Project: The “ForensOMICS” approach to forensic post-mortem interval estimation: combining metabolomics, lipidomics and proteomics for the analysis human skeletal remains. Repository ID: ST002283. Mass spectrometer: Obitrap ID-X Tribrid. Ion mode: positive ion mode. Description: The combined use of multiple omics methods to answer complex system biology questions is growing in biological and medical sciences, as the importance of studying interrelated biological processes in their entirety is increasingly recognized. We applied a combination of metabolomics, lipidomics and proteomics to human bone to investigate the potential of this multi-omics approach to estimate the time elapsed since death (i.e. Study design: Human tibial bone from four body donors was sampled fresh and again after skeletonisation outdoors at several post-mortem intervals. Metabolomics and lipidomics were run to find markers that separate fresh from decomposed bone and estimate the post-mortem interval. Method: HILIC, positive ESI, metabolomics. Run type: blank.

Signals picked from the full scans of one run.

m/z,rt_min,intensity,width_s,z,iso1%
842.526,5.90,5.8e4,2,-,-
717.522,5.90,5.7e4,14,-,-
788.478,5.90,5.7e4,5,-,-
651.985,5.90,5.5e4,2,-,-
783.560,5.90,5.3e4,3,-,-
702.503,5.90,5.3e4,4,-,-
598.419,5.90,5.3e4,32,-,-
167.154,5.90,5.3e4,2,-,-
518.316,5.90,5.3e4,8,-,-
967.664,5.90,5.0e4,4,-,-
474.291,5.90,4.6e4,16,-,-
597.380,5.90,4.6e4,5,-,-
862.671,5.90,4.4e4,3,-,-
490.285,5.90,3.8e4,4,-,-
158.964,5.91,4.1e4,18,-,-
196.126,5.91,3.9e4,14,-,-
771.552,5.91,3.9e4,4,-,-
732.510,5.91,3.9e4,8,-,-
251.000,5.93,4.4e4,6,-,-
279.231,5.93,3.3e4,4,-,-
331.002,5.95,2.8e4,5,-,-
173.458,5.96,2.1e5,11,-,-
583.075,5.98,2.2e5,3,-,-
512.415,5.98,2.1e5,2,-,-
401.262,5.98,2.1e5,2,-,-
578.413,5.98,2.1e5,4,-,-
843.582,5.98,2.0e5,3,1,52
744.582,5.98,2.0e5,2,-,-
727.024,5.98,2.0e5,4,-,-
536.403,5.98,2.0e5,2,-,-
300.201,5.98,1.9e5,5,-,-
638.972,5.98,1.9e5,3,-,-
793.064,5.98,1.8e5,4,-,-
489.314,5.98,1.8e5,5,-,-
740.463,5.98,1.8e5,2,1,56
688.434,5.98,1.8e5,2,-,-
192.138,5.98,1.8e5,4,-,-
568.477,5.98,1.8e5,2,-,-
305.157,5.98,1.7e5,2,-,-
445.288,5.98,1.7e5,4,2,45
464.299,5.98,1.6e5,10,-,-
713.008,5.98,1.6e5,2,-,-
466.410,5.98,1.6e5,2,-,-
349.183,5.98,1.6e5,3,-,-
568.399,5.98,1.6e5,3,3,162
636.779,5.98,1.6e5,3,-,-
626.062,5.98,1.6e5,4,-,-
594.946,5.98,1.6e5,3,-,-
593.087,5.98,1.5e5,6,-,-
424.363,5.98,1.5e5,2,-,-
511.828,5.98,1.5e5,2,-,-
523.669,5.98,1.5e5,3,-,-
394.352,5.98,1.5e5,2,-,-
480.426,5.98,1.5e5,2,-,-
496.421,5.98,1.4e5,3,-,-
556.441,5.98,1.4e5,2,-,-
865.595,5.98,1.4e5,2,2,158
614.483,5.98,1.4e5,3,-,-
612.426,5.98,1.4e5,3,-,-
804.488,5.98,1.3e5,2,-,-
540.447,5.98,1.3e5,3,-,-
909.621,5.98,1.2e5,3,-,-
436.399,5.98,1.2e5,2,-,-
784.489,5.98,1.2e5,2,-,-
760.463,5.98,1.2e5,3,-,-
627.436,5.98,1.2e5,3,-,-
583.744,5.98,1.1e5,3,-,-
946.152,5.98,1.1e5,2,-,-
864.038,5.98,1.1e5,2,-,-
178.122,5.98,1.1e5,2,-,-
749.539,5.98,1.1e5,3,-,-
651.455,5.98,1.1e5,7,3,60
554.393,5.98,1.1e5,2,-,-
859.103,5.98,1.1e5,2,-,-
422.384,5.98,1.0e5,2,-,-
673.495,5.98,1.0e5,2,2,91
600.468,5.98,1.0e5,4,-,-
672.410,5.98,1.0e5,3,-,-
888.111,5.98,9.9e4,5,-,-
408.369,5.98,9.7e4,4,-,-
563.431,5.98,9.7e4,4,-,-
716.436,5.98,9.7e4,3,-,-
646.969,5.98,9.7e4,7,-,-
543.339,5.98,9.6e4,2,-,-
936.565,5.98,9.6e4,3,-,-
597.512,5.98,9.3e4,4,-,-
641.777,5.98,9.3e4,2,3,69
622.772,5.98,9.0e4,3,-,-
680.806,5.98,8.8e4,7,-,-
274.274,5.98,8.8e4,2,-,-
924.641,5.98,8.7e4,4,-,-
906.698,5.98,8.7e4,3,-,-
779.048,5.98,8.2e4,12,-,-
701.560,5.98,8.1e4,4,-,-
769.043,5.98,7.8e4,5,-,-
700.426,5.98,7.8e4,3,-,-
754.527,5.98,7.7e4,2,-,-
380.337,5.98,7.7e4,3,-,-
666.923,5.98,7.6e4,9,-,-
613.095,5.98,7.4e4,3,-,-
